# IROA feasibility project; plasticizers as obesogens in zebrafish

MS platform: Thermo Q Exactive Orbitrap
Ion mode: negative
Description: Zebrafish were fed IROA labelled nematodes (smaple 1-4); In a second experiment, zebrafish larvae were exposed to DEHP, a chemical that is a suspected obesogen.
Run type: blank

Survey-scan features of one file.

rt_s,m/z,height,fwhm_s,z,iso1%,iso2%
538,98.024,1.4e4,35,-,-,-
538,94.980,1.0e4,29,-,-,-
539,259.876,7.4e3,7,-,-,-
539,112.989,1.9e4,4,-,-,-
539,259.118,6.4e3,3,-,-,-
540,92.025,2.1e4,5,-,-,-
540,112.999,3.2e4,7,-,-,-
541,231.124,1.1e4,2,-,-,-
541,129.030,5.9e3,1,-,-,-
541,429.210,1.1e4,4,-,-,-
541,97.040,9.9e3,33,-,-,-
542,151.040,1.1e4,9,-,-,-
542,173.082,1.0e4,5,-,-,-
542,185.082,6.3e3,4,-,-,-
542,100.004,2.0e4,15,-,-,-
543,78.958,1.2e4,32,-,-,-
543,93.008,2.1e4,16,-,-,-
543,118.966,6.2e3,2,-,-,-
543,90.999,1.5e4,14,-,-,-
543,92.928,1.2e4,31,-,-,-
543,92.007,4.6e4,27,-,-,-
543,192.929,6.7e3,2,-,-,-
544,92.025,2.2e4,7,-,-,-
544,131.036,7.9e3,1,-,-,-
549,84.009,1.2e4,5,-,-,-
549,101.024,5.9e3,2,-,-,-
549,232.914,1.7e4,205,-,-,-
549,149.024,1.7e4,16,-,-,-
549,394.891,6.4e3,3,-,-,-
550,300.901,1.0e4,59,-,-,-
550,463.256,5.9e3,2,-,-,-
551,112.998,3.0e4,4,-,-,-
551,91.030,7.8e3,5,-,-,-
551,132.057,5.8e3,3,-,-,-
551,112.989,2.2e4,10,-,-,-
553,252.137,6.5e3,2,-,-,-
554,243.124,2.6e4,2,-,-,-
554,253.145,1.2e4,3,1,16,-
554,94.980,1.0e4,19,-,-,-
554,277.066,1.5e4,2,-,-,-
554,83.036,1.1e4,13,-,-,-
554,168.003,7.8e3,3,-,-,-
554,121.052,6.1e3,4,-,-,-
554,130.041,1.1e4,8,-,-,-
554,125.097,6.6e3,2,-,-,-
555,271.050,1.8e4,3,-,-,-
555,339.036,7.6e3,2,-,-,-
555,118.041,6.8e3,2,-,-,-
555,143.071,6.1e3,4,-,-,-
555,92.025,2.5e4,8,-,-,-
555,128.010,6.0e3,4,-,-,-
556,91.030,7.3e3,8,-,-,-
557,92.025,2.0e4,3,-,-,-
558,145.087,2.2e4,11,-,-,-
558,112.989,2.2e4,12,-,-,-
558,90.999,1.3e4,18,-,-,-
559,229.108,6.5e3,2,-,-,-
560,121.052,6.7e3,2,-,-,-
560,198.894,8.8e3,7,-,-,-
561,92.025,2.2e4,7,-,-,-
561,576.863,7.0e3,7,-,-,-
561,75.008,9.7e3,33,-,-,-
561,318.829,7.0e3,2,-,-,-
561,442.894,6.6e3,3,-,-,-
562,146.923,6.8e3,4,-,-,-
562,440.888,1.2e4,140,-,-,-
563,199.097,2.0e4,4,-,-,-
563,226.966,1.1e4,31,-,-,-
563,243.124,1.4e4,2,-,-,-
563,243.946,1.0e4,60,1,24,-
564,93.008,2.0e4,10,-,-,-
565,192.929,6.2e3,2,-,-,-
565,310.930,5.0e4,261,-,-,-
565,114.990,1.9e4,170,-,-,-
565,78.958,1.0e4,12,-,-,-
566,130.041,6.6e3,8,-,-,-
567,345.228,6.6e3,2,-,-,-
567,326.903,6.3e3,8,-,-,-
567,141.030,6.0e3,4,-,-,-
567,96.960,2.4e4,4,-,-,-
567,132.992,6.2e3,2,-,-,-
567,93.008,2.0e4,6,-,-,-
568,91.030,7.5e3,1,-,-,-
568,92.025,2.0e4,12,-,-,-
569,169.087,7.6e3,7,-,-,-
569,214.145,8.7e3,2,-,-,-
569,172.868,7.4e3,9,-,-,-
570,343.213,3.5e4,4,-,-,-
570,227.092,3.7e4,3,1,13,-
570,112.955,7.4e3,11,-,-,-
571,96.960,2.8e4,93,-,-,-
571,344.216,6.8e3,4,-,-,-
573,508.876,9.9e3,23,-,-,-
573,92.007,4.8e4,24,-,-,-
573,93.008,2.2e4,3,-,-,-
574,90.999,1.4e4,15,-,-,-
574,189.017,6.5e3,4,-,-,-
574,78.958,1.1e4,3,-,-,-
575,198.894,6.4e3,3,-,-,-
576,243.124,1.3e4,2,-,-,-
576,259.876,6.2e3,1,-,-,-
576,115.015,6.3e3,3,-,-,-
577,126.881,6.8e3,3,-,-,-
577,191.946,5.9e3,3,-,-,-
578,112.989,2.2e4,2,-,-,-
580,343.213,1.5e4,3,-,-,-
581,198.894,7.9e3,3,-,-,-
581,82.971,1.3e4,43,-,-,-
582,171.103,2.7e4,15,-,-,-
582,112.989,2.4e4,2,-,-,-
582,94.925,7.6e3,30,-,-,-
582,237.113,3.4e4,3,1,15,-
582,78.958,1.0e4,15,-,-,-
582,199.097,8.5e3,3,-,-,-
582,227.090,5.9e3,3,-,-,-
582,159.103,3.3e4,3,-,-,-
583,189.113,1.6e4,14,-,-,-
583,93.008,2.3e4,25,-,-,-
584,134.036,6.9e3,3,-,-,-
584,193.090,1.1e4,3,-,-,-
584,467.286,5.9e3,1,-,-,-
585,92.928,1.1e4,95,-,-,-
585,92.025,1.8e4,9,-,-,-
587,309.101,9.0e3,2,-,-,-
587,95.025,5.8e3,2,-,-,-
587,130.041,6.8e3,2,-,-,-
588,136.910,8.8e3,41,-,-,-
589,146.924,7.6e3,4,-,-,-
589,213.114,7.3e3,2,-,-,-
589,127.077,9.9e3,5,-,-,-
590,111.020,7.7e3,5,-,-,-
591,128.010,6.3e3,5,-,-,-
592,138.860,5.9e3,1,-,-,-
592,223.095,1.4e4,2,-,-,-
592,90.999,1.5e4,9,-,-,-
592,78.958,1.1e4,14,-,-,-
593,191.946,6.5e3,9,-,-,-
594,343.213,1.7e4,2,-,-,-
594,187.134,1.0e4,2,-,-,-
594,92.025,2.1e4,10,-,-,-
594,228.994,1.8e4,27,-,-,-
594,198.894,8.1e3,4,-,-,-
595,112.999,3.5e4,9,-,-,-
597,88.988,4.6e4,9,-,-,-
597,112.955,7.9e3,48,-,-,-
597,108.020,6.2e3,2,-,-,-
597,118.041,5.9e3,3,-,-,-
597,253.108,1.0e4,3,-,-,-
597,145.051,5.9e3,3,-,-,-
598,213.055,1.1e4,3,-,-,-
598,241.108,2.0e4,2,1,12,-
599,90.999,1.5e4,3,-,-,-
599,137.024,4.2e4,13,-,-,-
599,150.001,1.0e4,6,-,-,-
599,326.903,7.1e3,10,-,-,-
601,155.071,9.8e3,4,-,-,-
602,378.919,3.1e4,242,-,-,-
602,112.999,3.1e4,7,-,-,-
602,112.989,2.2e4,9,-,-,-
602,173.118,1.8e4,3,-,-,-
602,118.030,6.4e3,2,-,-,-
603,228.160,1.3e4,2,-,-,-
603,171.103,2.6e4,3,-,-,-
603,504.866,6.0e3,4,-,-,-
604,90.999,1.3e4,6,-,-,-
604,211.098,1.1e4,2,-,-,-
604,347.244,3.6e4,2,1,18,-
605,87.008,2.1e4,189,-,-,-
605,232.944,6.3e3,3,-,-,-
606,128.010,5.8e3,3,-,-,-
606,112.989,2.0e4,8,-,-,-
607,172.941,6.0e3,4,-,-,-
608,92.025,2.5e4,18,-,-,-
608,219.893,1.1e4,5,-,-,-
609,258.916,1.4e4,316,-,-,-
610,198.894,8.7e3,6,-,-,-
610,251.096,9.6e3,3,-,-,-
611,126.881,6.1e3,3,-,-,-
611,109.041,1.4e4,41,-,-,-
611,107.036,8.0e3,2,-,-,-
612,110.036,6.4e3,3,-,-,-
612,576.862,7.0e3,2,-,-,-
612,82.971,1.3e4,35,-,-,-
613,112.999,3.2e4,16,-,-,-
613,533.129,1.3e4,3,1,17,-
613,436.877,7.5e3,4,-,-,-
614,125.036,6.3e3,7,-,-,-
614,588.895,6.4e3,1,-,-,-
615,347.244,3.0e4,2,1,19,-
615,90.998,1.3e4,5,-,-,-
615,83.036,1.3e4,52,-,-,-
615,181.087,1.3e4,4,-,-,-
615,239.093,9.4e3,3,-,-,-
616,93.008,2.3e4,22,-,-,-
616,88.988,3.8e4,15,-,-,-
616,159.103,6.8e3,6,-,-,-
616,155.071,1.6e4,4,-,-,-
616,187.097,8.3e3,7,-,-,-
616,159.980,7.8e3,8,-,-,-
616,144.943,6.8e3,1,-,-,-
